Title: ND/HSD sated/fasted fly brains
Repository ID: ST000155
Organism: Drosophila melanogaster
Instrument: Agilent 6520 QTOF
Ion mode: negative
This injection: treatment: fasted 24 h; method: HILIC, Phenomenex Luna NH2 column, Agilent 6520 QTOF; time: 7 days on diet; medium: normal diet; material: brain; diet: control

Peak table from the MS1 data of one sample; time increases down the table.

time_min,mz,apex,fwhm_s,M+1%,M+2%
29.32,214.914,9.8e2,11,-,-
29.32,490.800,8.7e2,48,-,-
29.32,285.047,8.1e2,14,-,-
29.32,177.042,7.0e2,25,-,-
29.34,354.854,7.3e2,44,-,-
29.34,379.909,6.9e2,36,-,-
29.37,358.880,9.3e2,116,-,-
29.44,560.806,7.3e2,48,-,-
29.45,594.779,1.0e3,12,-,-
29.47,255.234,1.8e3,101,-,-
29.47,552.818,1.6e3,66,-,-
29.47,227.205,6.7e2,27,-,-
29.47,724.987,6.6e2,15,-,-
29.47,697.461,6.6e2,17,-,-
29.49,1030.011,8.5e2,62,-,-
29.49,353.857,6.6e2,16,-,-
29.50,455.836,1.4e3,50,-,-
29.50,330.917,9.0e2,46,-,-
29.50,233.048,7.5e2,29,-,-
29.50,196.901,7.2e2,8,-,-
29.50,622.826,7.0e2,9,-,-
29.52,596.820,8.5e2,6,-,-
29.52,212.913,7.7e2,22,-,-
29.52,287.914,6.7e2,11,-,-
29.54,214.913,1.0e3,17,-,-
29.59,983.991,9.3e2,8,-,-
29.59,553.814,7.3e2,11,-,-
29.59,177.039,7.1e2,10,-,-
29.60,285.047,1.1e3,29,-,-
29.64,270.881,1.6e3,31,-,-
29.64,1000.923,1.4e3,88,-,-
29.64,356.995,1.1e3,19,-,-
29.64,364.890,8.3e2,38,-,-
29.65,440.872,2.2e3,135,-,-
29.65,594.774,1.1e3,32,-,-
29.65,499.844,8.6e2,25,-,-
29.65,233.044,8.3e2,10,-,-
29.65,417.074,6.9e2,11,-,-
29.65,810.459,6.9e2,28,-,-
29.67,234.923,1.8e3,19,-,-
29.67,143.108,1.1e3,65,-,-
29.67,235.179,9.6e2,14,-,-
29.67,114.927,7.5e2,37,-,-
29.72,294.888,8.7e2,12,-,-
29.75,339.900,8.2e2,12,-,-
29.75,612.786,7.6e2,60,-,-
29.75,193.054,7.4e2,31,-,-
29.77,208.068,1.1e3,11,-,-
29.77,199.171,7.7e2,27,-,-
29.79,214.911,8.1e2,7,-,-
29.80,270.879,1.5e3,8,-,-
29.80,499.840,6.8e2,10,-,-
29.80,120.037,6.6e2,15,-,-
29.82,192.904,1.1e3,55,-,-
29.82,196.905,8.2e2,32,-,-
29.82,330.918,7.1e2,11,-,-
29.82,138.937,6.7e2,28,-,-
29.82,499.847,6.6e2,11,-,-
29.84,214.914,8.2e2,13,-,-
29.84,293.175,7.5e2,21,-,-
29.84,177.040,7.1e2,49,-,-
29.84,413.822,6.9e2,12,-,-
29.85,247.054,8.0e2,5,-,-
29.90,354.860,7.0e2,10,-,-
29.92,810.464,6.6e2,24,-,-
29.94,596.815,6.9e2,36,-,-
30.00,413.860,8.4e2,19,-,-
30.02,380.909,1.0e3,13,-,-
30.02,192.901,9.0e2,7,-,-
30.05,724.486,9.3e2,41,-,-
30.07,435.084,1.6e3,12,33,-
30.07,417.079,8.7e2,7,-,-
30.07,499.842,6.8e2,11,-,-
30.09,288.912,1.7e3,8,-,-
30.10,430.831,8.7e2,16,-,-
30.10,165.018,8.7e2,14,-,-
30.10,330.915,8.2e2,20,-,-
30.10,132.935,7.4e2,13,-,-
30.10,314.904,7.2e2,7,-,-
30.15,380.904,1.1e3,21,-,-
30.15,356.996,7.1e2,6,-,-
30.17,311.906,1.0e3,28,-,-
30.17,710.479,7.9e2,6,-,-
30.17,399.861,6.8e2,4,-,-
30.19,724.482,8.8e2,27,-,-
30.20,186.971,7.6e2,7,-,-
30.22,259.922,9.1e2,43,-,-
30.24,293.890,1.0e3,32,-,-
30.24,165.022,6.6e2,12,-,-
30.29,356.994,1.1e3,31,-,-
30.34,114.926,8.9e2,14,-,-
30.37,710.972,1.2e3,80,-,-
30.39,441.872,1.0e3,66,-,-
30.42,274.881,1.9e3,95,-,-
30.42,208.069,1.6e3,8,-,-
30.42,165.019,1.3e3,46,-,-
30.42,358.883,8.0e2,8,-,-
30.42,374.854,6.9e2,63,-,-
30.42,399.864,6.7e2,43,-,-
30.44,711.475,7.1e2,77,-,-
30.45,656.791,9.5e2,52,51,-
30.47,430.836,8.8e2,42,-,-
30.47,138.938,8.1e2,30,-,-
30.47,209.067,7.0e2,22,-,-
30.47,655.794,6.9e2,35,-,-
30.50,283.264,1.4e3,58,-,-
30.50,259.921,1.1e3,51,-,-
30.50,439.875,1.1e3,90,-,-
30.54,501.838,8.8e2,58,-,-
30.55,580.809,7.6e2,13,41,-
30.55,553.818,6.7e2,60,-,-
30.57,288.909,2.0e3,143,-,-
30.57,150.935,1.1e3,22,-,-
30.57,285.048,1.1e3,17,-,-
30.57,235.183,1.1e3,23,-,-
30.57,577.822,1.0e3,14,-,-
30.57,710.465,9.7e2,8,-,-
30.57,356.998,8.6e2,5,-,-
30.57,293.180,6.7e2,16,-,-
30.59,285.099,1.5e3,101,-,-
30.59,257.923,1.3e3,23,-,-
30.59,214.914,1.3e3,35,-,-
30.59,209.933,7.8e2,34,-,-
30.60,233.924,2.0e3,112,-,-
30.60,380.903,1.2e3,33,-,-
30.60,177.041,1.0e3,71,-,-
30.60,134.973,7.6e2,26,-,-
30.60,657.787,7.1e2,12,-,-
30.62,121.030,1.6e3,73,-,-
30.62,520.847,9.4e2,54,-,-
30.62,196.903,7.8e2,36,-,-
30.64,233.046,1.0e3,42,-,-
30.64,413.869,9.6e2,5,-,-
30.64,253.021,8.9e2,39,-,-
30.64,212.911,8.0e2,14,-,-
30.65,354.856,8.0e2,15,-,-
30.65,417.070,6.9e2,9,-,-
30.67,176.929,8.0e2,35,-,-
30.67,353.857,7.6e2,47,-,-
30.69,120.038,8.5e2,51,-,-
30.72,293.891,1.3e3,67,-,-
30.72,186.974,1.2e3,30,-,-
30.72,311.905,8.6e2,9,-,-
30.72,174.060,7.6e2,9,-,-
30.72,434.971,7.4e2,49,-,-
30.72,1031.984,7.0e2,12,-,-
30.72,168.963,6.9e2,28,-,-
30.74,192.903,1.5e3,69,-,-
30.74,723.983,1.3e3,102,-,-
30.74,235.180,9.9e2,29,-,-
30.74,247.053,8.3e2,17,-,-
30.75,194.939,1.8e3,56,-,-
30.75,294.889,1.0e3,39,-,-
30.75,499.841,8.2e2,48,-,-
30.75,364.891,8.1e2,32,-,-
30.75,209.070,7.7e2,63,-,-
30.75,260.921,7.7e2,28,-,-
30.75,657.794,7.0e2,11,-,-
30.77,710.473,1.1e3,130,-,-
30.77,194.902,7.6e2,13,-,-
30.77,173.076,7.4e2,74,-,-
30.77,199.169,7.0e2,34,-,-
30.77,254.910,6.8e2,7,-,-
30.80,358.880,1.2e3,23,-,-
30.80,580.810,8.0e2,16,-,-
30.82,294.892,1.0e3,7,-,-
30.82,174.056,7.5e2,13,-,-
30.85,257.924,1.2e3,10,-,-
30.89,983.996,1.2e3,52,-,-
30.89,358.879,9.7e2,25,-,-
30.90,413.875,7.8e2,7,-,-
30.92,399.863,8.3e2,35,-,-
30.92,501.844,6.8e2,13,-,-
30.97,247.049,1.1e3,7,-,-
30.97,983.986,7.3e2,8,-,-
30.99,257.921,1.2e3,7,-,-
30.99,415.872,9.8e2,49,-,-
30.99,477.840,8.4e2,41,-,-
31.00,638.782,1.0e3,32,-,-
31.00,98.952,8.7e2,23,-,-
31.00,330.914,7.8e2,33,-,-
31.00,314.903,7.4e2,24,-,-
31.02,294.889,1.2e3,30,-,-
31.04,138.937,7.7e2,27,-,-
31.04,501.835,7.5e2,9,-,-
31.05,260.918,7.9e2,7,-,-
31.07,114.925,8.1e2,69,-,-
31.07,311.905,7.6e2,26,-,-
31.10,287.912,9.4e2,46,-,-
31.10,165.022,8.5e2,7,-,-
31.14,192.904,1.2e3,37,-,-
31.15,1034.992,7.0e2,53,-,-
31.17,656.793,8.0e2,16,-,-
31.19,152.931,6.8e2,57,-,-
31.19,254.905,6.8e2,26,-,-
31.22,435.083,1.2e3,16,-,-
31.22,380.904,1.1e3,78,-,-
31.22,580.812,8.1e2,34,-,-
31.24,233.046,9.7e2,30,-,-
31.24,374.852,7.7e2,41,-,-
31.25,430.834,9.4e2,99,-,-
31.27,210.926,2.5e3,30,-,-
31.27,288.907,1.7e3,10,-,-
31.27,233.926,1.4e3,13,-,-
31.27,354.856,7.4e2,33,-,-
31.27,339.897,6.7e2,22,-,-
31.29,199.171,7.7e2,34,-,-
31.30,176.930,8.4e2,15,-,-
31.30,134.973,8.3e2,14,-,-
31.35,247.052,8.2e2,16,-,-
31.39,293.888,1.2e3,13,-,-
31.39,358.879,9.5e2,28,-,-
31.39,260.919,7.6e2,63,-,-
31.40,579.815,1.1e3,57,-,-
31.40,287.911,8.5e2,45,-,-
31.45,194.941,1.5e3,21,-,-
31.47,356.994,1.1e3,85,-,-
31.47,272.880,7.0e2,23,-,-
31.49,259.920,1.1e3,81,-,-
31.49,165.020,7.8e2,27,-,-
31.50,283.265,1.1e3,27,-,-
31.52,214.913,1.1e3,44,-,-
31.52,441.873,8.2e2,33,-,-
31.52,212.914,6.6e2,53,-,-
31.54,294.889,9.7e2,32,-,-
31.54,958.978,7.2e2,9,-,-
31.55,656.790,8.0e2,42,-,-
31.57,413.877,7.0e2,8,-,-
31.59,314.905,7.0e2,10,-,-
31.60,254.904,9.5e2,17,-,-
31.64,141.017,7.4e2,36,-,-
31.65,577.815,7.5e2,7,-,-
31.72,358.877,8.8e2,31,-,-
31.74,177.039,7.9e2,10,-,-
31.79,430.830,6.6e2,10,-,-
31.80,156.947,1.8e3,17,-,-
31.80,115.077,1.2e3,15,-,-
31.82,194.939,2.2e3,104,-,-
31.82,310.902,2.1e3,117,-,-
31.82,257.926,1.3e3,61,-,-
31.84,312.906,1.7e3,125,-,-
31.84,247.050,1.1e3,31,-,-
31.84,233.048,1.1e3,8,-,-
31.84,120.038,7.8e2,16,-,-
31.85,116.962,2.1e3,30,-,-
31.85,1002.923,1.7e3,32,-,-
31.85,293.890,1.1e3,68,-,-
31.87,253.018,9.6e2,25,-,-
31.89,285.099,1.6e3,83,-,-
31.89,150.935,1.1e3,20,-,-
31.89,594.772,1.0e3,28,-,-
31.89,176.928,9.0e2,6,-,-
31.89,330.915,7.4e2,28,-,-
31.89,520.841,7.1e2,11,-,-
31.90,270.881,1.8e3,176,-,-
31.90,173.077,6.8e2,46,-,-
31.94,199.172,7.3e2,8,-,-
31.94,227.203,6.8e2,62,-,-
31.95,227.200,8.2e2,31,-,-
31.95,580.814,8.0e2,47,-,-
31.97,416.872,9.6e2,54,-,-
31.97,177.040,9.4e2,15,-,-
31.97,152.931,8.5e2,48,-,-
31.97,209.067,7.6e2,32,-,-
31.99,192.903,1.5e3,65,-,-
31.99,283.263,1.5e3,39,-,-
32.04,176.932,6.8e2,7,-,-
32.05,132.936,1.6e3,134,-,-
32.05,1030.011,9.7e2,52,-,-
32.07,312.906,1.5e3,36,-,-
32.07,435.086,1.3e3,15,-,-
32.07,710.465,8.8e2,10,-,-
32.07,724.485,6.7e2,51,-,-
32.09,233.924,1.9e3,113,-,-
32.09,257.923,1.3e3,22,-,-
32.09,193.054,1.2e3,77,-,-
32.09,364.889,9.7e2,81,-,-
32.09,137.936,7.7e2,41,-,-
32.09,314.900,7.4e2,21,-,-
32.09,330.915,7.0e2,25,-,-
32.09,209.071,6.9e2,6,-,-
32.10,457.832,1.4e3,64,-,-
32.10,691.976,9.7e2,82,-,-
32.10,477.839,8.1e2,35,-,-
32.10,205.160,6.7e2,38,-,-
32.12,235.183,8.6e2,8,-,-
32.12,199.170,8.5e2,42,-,-
32.12,710.974,7.8e2,72,-,-
32.14,208.070,1.9e3,153,-,-
32.14,176.929,8.8e2,6,-,-
32.14,520.847,7.3e2,26,-,-
32.15,253.022,8.5e2,13,-,-
32.17,318.890,1.1e3,7,-,-
32.17,399.860,8.1e2,21,-,-
32.19,577.812,9.3e2,9,-,-
32.19,272.879,6.7e2,26,-,-
32.19,374.848,6.7e2,17,-,-
32.20,247.046,8.8e2,10,-,-
32.20,212.913,8.7e2,18,-,-
32.24,294.888,1.0e3,8,-,-
32.24,98.952,9.2e2,43,-,-
32.24,176.932,7.8e2,10,-,-
32.25,710.472,9.6e2,20,-,-
32.25,120.039,9.5e2,20,-,-
32.27,638.783,7.2e2,40,-,-
32.29,247.052,1.1e3,9,-,-
32.30,958.973,9.1e2,23,-,-
32.30,314.903,7.9e2,7,-,-
32.30,287.912,7.0e2,20,-,-
32.30,165.019,6.6e2,8,-,-
32.32,354.854,7.9e2,13,-,-
32.32,134.973,7.1e2,41,-,-
32.34,500.835,9.3e2,8,-,-
32.35,358.880,1.1e3,70,-,-
32.35,594.774,8.8e2,38,-,-
32.35,413.821,6.7e2,9,-,-
32.37,552.816,9.7e2,22,-,-
32.37,1034.988,7.8e2,19,-,-
32.39,59.015,1.1e3,18,-,-
32.40,177.041,1.1e3,23,-,-
32.40,430.830,8.7e2,7,-,-
32.40,434.970,7.5e2,99,-,-
32.42,233.045,1.2e3,58,-,-
32.42,691.975,9.3e2,19,-,-
32.42,254.903,9.3e2,35,-,-
32.44,294.890,8.1e2,21,-,-
32.45,285.047,1.2e3,36,-,-
32.45,94.982,7.2e2,9,-,-
32.47,380.906,8.5e2,15,-,-
32.49,257.926,1.3e3,11,-,-
32.55,380.901,6.6e2,10,-,-
32.59,710.477,6.9e2,17,-,-
32.59,417.074,6.6e2,19,-,-
32.65,235.183,7.6e2,34,-,-
32.67,137.936,6.9e2,16,-,-
32.67,129.092,6.7e2,30,-,-
32.69,398.863,2.3e3,82,-,-
32.69,312.905,1.7e3,34,-,-
32.69,311.907,7.9e2,23,-,-
32.70,285.101,1.8e3,14,-,-
32.70,535.811,1.1e3,18,-,-
32.70,253.020,8.4e2,25,-,-
32.70,439.873,6.7e2,42,-,-
32.72,171.139,1.3e3,92,-,-
32.72,983.995,1.2e3,31,-,-
32.72,318.887,1.1e3,46,-,-
32.72,458.833,7.3e2,19,-,-
32.74,177.043,1.1e3,9,-,-
32.74,723.980,1.0e3,50,-,-
32.74,536.808,9.9e2,33,-,-
32.74,259.923,8.4e2,14,-,-
32.74,314.901,8.4e2,11,-,-
32.74,138.937,6.8e2,14,-,-
32.74,354.854,6.7e2,42,-,-
32.75,150.937,9.6e2,16,-,-
32.75,287.911,7.3e2,20,-,-
32.75,254.908,6.8e2,9,-,-
32.77,578.817,1.6e3,36,-,-
32.77,473.843,1.5e3,9,-,-
32.77,285.045,1.4e3,26,-,-
32.77,330.916,6.6e2,11,-,-
32.90,312.909,1.5e3,10,-,-
32.94,415.876,6.9e2,13,-,-
32.95,364.891,7.6e2,6,-,-
32.95,254.905,6.8e2,8,-,-
32.99,473.845,1.6e3,52,-,-
32.99,274.880,1.4e3,17,-,-
32.99,247.050,1.4e3,33,-,-
32.99,177.039,1.1e3,12,-,-
32.99,257.924,1.0e3,26,-,-
32.99,710.473,8.0e2,18,50,-
33.00,535.807,1.2e3,41,-,-
33.00,253.020,1.1e3,16,-,-
33.00,150.935,7.8e2,12,-,-
33.00,314.904,7.1e2,26,-,-
33.00,579.816,7.1e2,42,-,-
33.00,227.202,6.9e2,13,-,-
33.02,435.084,1.8e3,14,-,-
33.02,171.137,1.2e3,6,-,-
33.02,536.803,9.8e2,7,-,-
33.02,138.938,9.3e2,15,-,-
33.02,455.835,7.9e2,62,-,-
33.02,415.870,7.0e2,33,-,-
33.02,212.910,6.7e2,12,-,-
33.04,233.046,1.4e3,24,-,-
33.04,294.891,8.4e2,31,-,-
33.04,138.942,7.9e2,15,-,-
33.04,517.853,7.0e2,13,-,-
33.05,209.069,8.1e2,23,-,-
33.07,356.992,7.9e2,8,-,-
33.14,210.927,1.7e3,8,-,-
33.22,983.989,8.1e2,16,-,-
33.24,318.889,7.8e2,20,-,-
33.24,477.839,6.6e2,20,-,-
33.32,710.979,7.3e2,27,-,-
33.34,208.068,1.4e3,16,-,-
33.35,248.974,2.4e3,7,-,-
33.35,318.886,8.2e2,13,-,-
33.35,138.939,6.9e2,9,-,-
33.37,285.048,1.0e3,29,-,-
